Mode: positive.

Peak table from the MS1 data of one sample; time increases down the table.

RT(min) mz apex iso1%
15.76 928.253 1.9e1 -
15.76 125.976 8.1e0 -
15.77 548.540 4.4e1 -
15.77 648.652 3.6e1 -
15.77 595.601 3.5e1 -
15.77 520.502 3.4e1 -
15.77 496.491 2.6e1 -
15.77 145.965 2.2e1 -
15.77 587.539 1.8e1 -
15.77 511.518 1.6e1 -
15.77 708.729 1.4e1 -
15.77 531.419 1.3e1 -
15.77 668.626 1.2e1 -
15.77 639.189 1.1e1 -
15.77 625.540 1.0e1 -
15.78 619.608 2.9e1 -
15.78 521.507 2.0e1 -
15.79 596.623 4.4e1 -
15.79 624.643 4.3e1 -
15.79 570.611 2.6e1 -
15.79 561.523 1.7e1 -
15.79 514.548 1.6e1 -
15.79 751.521 9.1e0 -
15.79 247.893 8.1e0 -
15.79 429.418 6.1e0 -
15.80 632.628 3.9e1 -
15.80 652.674 3.1e1 -
15.80 103.961 2.3e1 -
15.80 494.473 1.8e1 -
15.80 673.661 1.8e1 -
15.80 137.976 1.7e1 -
15.80 490.445 1.0e1 -
15.80 548.531 3.4e1 -
15.80 245.889 3.2e1 -
15.81 526.540 3.6e1 -
15.81 676.692 3.2e1 -
15.81 508.493 3.1e1 -
15.81 638.673 2.7e1 -
15.81 607.606 2.5e1 -
15.81 555.575 2.3e1 -
15.81 600.553 2.1e1 -
15.81 241.897 2.1e1 -
15.81 661.643 2.0e1 -
15.81 143.000 1.8e1 -
15.81 571.500 1.1e1 -
15.82 660.650 3.0e1 -
15.82 553.551 2.9e1 -
15.82 658.623 2.2e1 -
15.83 605.593 3.1e1 -
15.83 715.191 2.5e1 -
15.83 186.984 2.4e1 -
15.83 686.667 1.9e1 -
15.83 706.742 1.5e1 -
15.84 508.503 3.3e1 -
15.84 625.665 2.2e1 -
15.84 690.695 2.1e1 -
15.84 101.011 1.8e1 -
15.84 699.656 1.3e1 -
15.85 141.002 4.0e1 -
15.85 102.135 2.5e1 -
15.85 633.629 2.3e1 -
15.85 597.618 1.9e1 -
15.85 639.178 1.3e1 -
15.85 519.472 1.2e1 -
15.85 217.110 1.2e1 -
15.85 500.534 1.2e1 -
15.85 543.580 7.1e0 -
15.86 634.636 4.4e1 -
15.86 602.567 3.3e1 -
15.86 662.651 3.2e1 -
15.86 534.508 3.2e1 -
15.86 551.540 3.0e1 -
15.86 698.673 2.4e1 -
15.86 589.563 2.2e1 -
15.86 533.494 1.6e1 -
15.86 728.729 1.6e1 -
15.86 664.690 2.8e1 -
15.86 927.255 2.5e1 -
15.86 575.544 2.1e1 -
15.86 103.964 2.0e1 -
15.86 611.640 1.8e1 -
15.86 170.103 1.3e1 -
15.86 740.710 1.2e1 -
15.86 452.432 8.1e0 -
15.87 601.554 1.9e1 -
15.87 149.031 1.3e1 -
15.87 113.968 1.2e1 -
15.87 137.972 1.1e1 -
15.87 136.031 1.0e1 -
15.88 588.564 3.5e1 -
15.88 101.973 9.6e0 -
15.88 340.361 6.5e0 -
15.89 141.992 3.8e1 -
15.89 548.520 3.6e1 -
15.89 223.995 3.4e1 -
15.89 647.647 2.1e1 -
15.90 638.670 3.5e1 -
15.90 600.561 2.7e1 -
15.90 688.682 2.6e1 -
15.90 484.495 2.0e1 -
